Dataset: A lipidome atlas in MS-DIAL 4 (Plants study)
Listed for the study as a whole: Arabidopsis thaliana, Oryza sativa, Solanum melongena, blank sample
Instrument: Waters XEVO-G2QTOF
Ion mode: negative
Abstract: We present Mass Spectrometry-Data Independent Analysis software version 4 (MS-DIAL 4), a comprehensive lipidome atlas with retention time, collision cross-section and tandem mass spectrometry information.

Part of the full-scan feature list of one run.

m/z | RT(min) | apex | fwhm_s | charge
144.882 | 2.58 | 3.4e2 | 3 | -
694.449 | 2.58 | 3.1e2 | 2 | -
353.086 | 2.59 | 3.8e2 | 1 | -
145.931 | 2.59 | 2.6e2 | 2 | -
695.469 | 2.60 | 7.0e2 | 2 | -
160.975 | 2.60 | 3.6e2 | 2 | -
663.426 | 2.60 | 2.9e2 | 5 | -
221.844 | 2.61 | 4.2e2 | 2 | -
917.566 | 2.61 | 4.0e2 | 2 | -
259.816 | 2.61 | 4.6e2 | 2 | -
231.931 | 2.61 | 3.2e2 | 2 | -
673.466 | 2.62 | 3.4e2 | 3 | -
662.401 | 2.62 | 3.2e2 | 1 | -
125.035 | 2.62 | 2.8e2 | 2 | -
255.823 | 2.62 | 8.2e2 | 12 | -
849.495 | 2.62 | 2.6e2 | 6 | -
144.878 | 2.63 | 4.1e2 | 1 | -
261.895 | 2.63 | 3.4e2 | 3 | -
351.069 | 2.63 | 3.2e2 | 3 | -
107.025 | 2.63 | 2.8e2 | 3 | -
919.472 | 2.63 | 3.6e2 | 2 | -
697.486 | 2.63 | 2.4e2 | 3 | -
123.056 | 2.64 | 2.8e2 | 5 | -
852.522 | 2.64 | 6.4e2 | 5 | -
669.452 | 2.64 | 5.2e2 | 5 | -
134.034 | 2.64 | 3.9e2 | 1 | -
843.489 | 2.64 | 2.7e2 | 2 | -
219.847 | 2.65 | 6.9e2 | 2 | -
195.811 | 2.65 | 4.5e2 | 4 | -
150.070 | 2.65 | 2.8e2 | 3 | -
197.811 | 2.66 | 5.6e2 | 5 | -
858.484 | 2.66 | 4.0e2 | 1 | -
841.481 | 2.67 | 5.7e2 | 2 | -
322.719 | 2.67 | 3.2e2 | 2 | -
257.819 | 2.67 | 8.0e2 | 16 | -
695.464 | 2.67 | 6.4e2 | 7 | -
937.452 | 2.67 | 6.2e2 | 3 | -
380.165 | 2.68 | 8.2e2 | 2 | -
424.157 | 2.68 | 5.9e2 | 2 | -
921.473 | 2.68 | 5.2e2 | 5 | -
315.833 | 2.68 | 4.5e2 | 2 | -
761.487 | 2.68 | 3.4e2 | 5 | -
821.496 | 2.68 | 3.3e2 | 5 | -
777.491 | 2.68 | 3.1e2 | 5 | -
809.505 | 2.68 | 2.9e2 | 4 | -
777.480 | 2.69 | 6.1e2 | 5 | -
500.083 | 2.69 | 5.3e2 | 2 | -
427.161 | 2.69 | 3.9e2 | 4 | -
440.075 | 2.69 | 3.7e2 | 2 | -
759.466 | 2.69 | 3.4e2 | 3 | -
116.929 | 2.69 | 3.3e2 | 6 | -
195.814 | 2.69 | 3.0e2 | 3 | -
400.132 | 2.69 | 2.6e2 | 3 | -
148.050 | 2.69 | 2.6e2 | 3 | -
805.484 | 2.70 | 6.0e2 | 6 | -
408.166 | 2.70 | 5.4e2 | 3 | -
859.451 | 2.70 | 5.2e2 | 3 | -
661.404 | 2.70 | 4.2e2 | 3 | -
124.054 | 2.70 | 3.7e2 | 7 | -
106.041 | 2.70 | 3.7e2 | 13 | -
759.477 | 2.70 | 2.6e2 | 4 | -
805.473 | 2.71 | 6.0e2 | 3 | 1
904.561 | 2.71 | 5.8e2 | 5 | -
905.551 | 2.71 | 3.1e2 | 2 | -
696.468 | 2.71 | 2.9e2 | 5 | -
672.473 | 2.71 | 2.4e2 | 8 | -
635.387 | 2.72 | 6.4e2 | 4 | -
1246.825 | 2.72 | 3.4e2 | 3 | -
870.539 | 2.72 | 2.9e2 | 2 | -
691.416 | 2.73 | 3.1e2 | 3 | -
142.882 | 2.73 | 2.9e2 | 4 | -
995.561 | 2.73 | 3.9e2 | 3 | 1
637.382 | 2.73 | 3.6e2 | 6 | -
259.814 | 2.73 | 2.6e2 | 3 | -
951.569 | 2.74 | 3.5e2 | 2 | -
102.933 | 2.74 | 2.6e2 | 6 | -
1030.558 | 2.74 | 2.4e2 | 4 | -
987.557 | 2.74 | 3.6e2 | 3 | -
136.051 | 2.74 | 3.2e2 | 6 | -
1016.576 | 2.74 | 2.5e2 | 2 | -
987.537 | 2.75 | 6.5e2 | 3 | 1
1049.534 | 2.75 | 2.8e2 | 4 | -
849.504 | 2.75 | 5.9e2 | 3 | -
1065.546 | 2.75 | 3.8e2 | 3 | 1
231.927 | 2.75 | 2.9e2 | 3 | -
129.938 | 2.75 | 2.5e2 | 6 | -
1005.548 | 2.75 | 3.6e2 | 1 | -
819.524 | 2.75 | 2.8e2 | 3 | -
999.562 | 2.76 | 3.9e2 | 3 | -
949.561 | 2.76 | 3.4e2 | 2 | 1
1127.554 | 2.76 | 3.2e2 | 3 | -
101.935 | 2.76 | 6.6e2 | 3 | -
221.841 | 2.76 | 5.7e2 | 2 | -
148.051 | 2.77 | 2.5e2 | 2 | -
874.544 | 2.77 | 2.5e2 | 3 | -
137.032 | 2.78 | 3.8e2 | 1 | -
813.462 | 2.78 | 3.2e2 | 2 | -
145.925 | 2.78 | 2.9e2 | 6 | -
150.066 | 2.78 | 3.2e2 | 1 | -
935.558 | 2.78 | 3.0e2 | 3 | -
110.035 | 2.78 | 2.9e2 | 2 | -
847.496 | 2.79 | 3.6e2 | 2 | -
197.810 | 2.79 | 5.4e2 | 2 | -
799.472 | 2.79 | 4.5e2 | 2 | -
299.866 | 2.79 | 3.5e2 | 2 | -
199.807 | 2.79 | 3.3e2 | 2 | -
988.540 | 2.79 | 2.7e2 | 2 | -
798.491 | 2.80 | 7.0e2 | 3 | -
831.485 | 2.80 | 5.5e2 | 3 | -
920.576 | 2.80 | 5.3e2 | 2 | -
808.496 | 2.80 | 4.7e2 | 4 | -
937.466 | 2.80 | 3.9e2 | 1 | -
465.303 | 2.80 | 3.3e2 | 1 | -
902.569 | 2.80 | 5.3e2 | 4 | -
137.037 | 2.81 | 2.4e2 | 2 | -
902.584 | 2.81 | 3.8e2 | 3 | -
672.473 | 2.81 | 2.9e2 | 2 | -
824.479 | 2.81 | 3.3e2 | 2 | -
858.448 | 2.81 | 2.5e2 | 2 | -
758.473 | 2.82 | 3.3e2 | 2 | -
182.837 | 2.82 | 3.1e2 | 2 | -
351.065 | 2.82 | 3.0e2 | 2 | -
773.477 | 2.82 | 2.9e2 | 3 | -
823.486 | 2.82 | 6.9e2 | 3 | -
844.520 | 2.82 | 3.4e2 | 2 | -
777.472 | 2.83 | 3.3e2 | 3 | -
199.804 | 2.83 | 2.6e2 | 3 | -
903.581 | 2.83 | 3.4e2 | 5 | -
259.818 | 2.83 | 3.0e2 | 4 | -
695.466 | 2.84 | 6.2e2 | 6 | 1
195.810 | 2.84 | 5.4e2 | 1 | -
351.074 | 2.84 | 3.7e2 | 2 | -
353.082 | 2.84 | 2.8e2 | 3 | -
757.466 | 2.85 | 6.1e2 | 3 | -
221.844 | 2.85 | 7.0e2 | 8 | -
835.510 | 2.86 | 3.1e2 | 1 | -
782.505 | 2.86 | 4.6e2 | 2 | -
919.584 | 2.86 | 4.4e2 | 3 | -
786.506 | 2.86 | 3.2e2 | 2 | -
255.820 | 2.86 | 7.4e2 | 5 | -
824.475 | 2.86 | 3.2e2 | 3 | -
148.054 | 2.86 | 2.7e2 | 7 | -
305.250 | 2.86 | 2.7e2 | 1 | -
320.716 | 2.86 | 2.5e2 | 7 | -
197.807 | 2.88 | 7.2e2 | 9 | -
144.884 | 2.88 | 3.6e2 | 2 | -
200.858 | 2.88 | 3.4e2 | 5 | -
134.894 | 2.88 | 2.5e2 | 3 | -
782.494 | 2.88 | 3.4e2 | 1 | -
852.541 | 2.88 | 2.7e2 | 2 | -
231.937 | 2.88 | 2.4e2 | 2 | -
195.810 | 2.88 | 4.6e2 | 3 | -
664.458 | 2.88 | 3.2e2 | 3 | -
196.886 | 2.89 | 3.3e2 | 3 | -
809.513 | 2.89 | 5.9e2 | 3 | 1
793.440 | 2.89 | 3.0e2 | 2 | -
127.052 | 2.89 | 2.5e2 | 4 | -
669.447 | 2.90 | 4.3e2 | 9 | -
775.485 | 2.90 | 2.7e2 | 4 | -
830.528 | 2.90 | 4.5e2 | 2 | -
195.814 | 2.90 | 4.2e2 | 3 | -
259.818 | 2.90 | 3.3e2 | 4 | -
142.882 | 2.90 | 2.7e2 | 5 | -
124.055 | 2.91 | 3.6e2 | 3 | -
401.165 | 2.91 | 3.6e2 | 3 | -
808.499 | 2.91 | 6.2e2 | 6 | -
797.454 | 2.91 | 5.4e2 | 2 | -
998.581 | 2.91 | 4.5e2 | 3 | 1
997.574 | 2.91 | 4.3e2 | 5 | -
799.494 | 2.91 | 2.8e2 | 2 | -
987.561 | 2.91 | 2.7e2 | 2 | -
759.484 | 2.92 | 4.6e2 | 3 | -
134.036 | 2.92 | 4.1e2 | 5 | -
403.161 | 2.92 | 3.8e2 | 3 | -
919.564 | 2.92 | 3.4e2 | 3 | -
123.055 | 2.94 | 4.8e2 | 3 | -
697.486 | 2.94 | 3.1e2 | 2 | -
594.391 | 2.94 | 2.9e2 | 3 | -
858.555 | 2.94 | 3.6e2 | 2 | -
384.164 | 2.95 | 5.0e2 | 4 | -
127.050 | 2.95 | 2.7e2 | 2 | -
319.773 | 2.95 | 2.5e2 | 3 | -
106.040 | 2.95 | 4.0e2 | 3 | -
887.474 | 2.95 | 4.0e2 | 2 | -
136.050 | 2.95 | 3.0e2 | 1 | -
187.942 | 2.95 | 2.7e2 | 4 | -
844.530 | 2.95 | 8.0e2 | 2 | -
774.491 | 2.95 | 6.1e2 | 3 | -
845.546 | 2.95 | 4.3e2 | 2 | -
832.511 | 2.96 | 5.5e2 | 4 | 1
849.504 | 2.96 | 4.5e2 | 1 | -
873.524 | 2.96 | 4.0e2 | 2 | -
124.051 | 2.96 | 3.7e2 | 3 | -
670.461 | 2.96 | 2.4e2 | 3 | -
933.584 | 2.97 | 5.7e2 | 6 | -
671.471 | 2.97 | 5.9e2 | 5 | -
145.924 | 2.97 | 5.5e2 | 1 | -
824.467 | 2.98 | 4.3e2 | 3 | -
1596.837 | 2.98 | 3.4e2 | 2 | 2
1064.882 | 2.98 | 2.4e2 | 1 | -
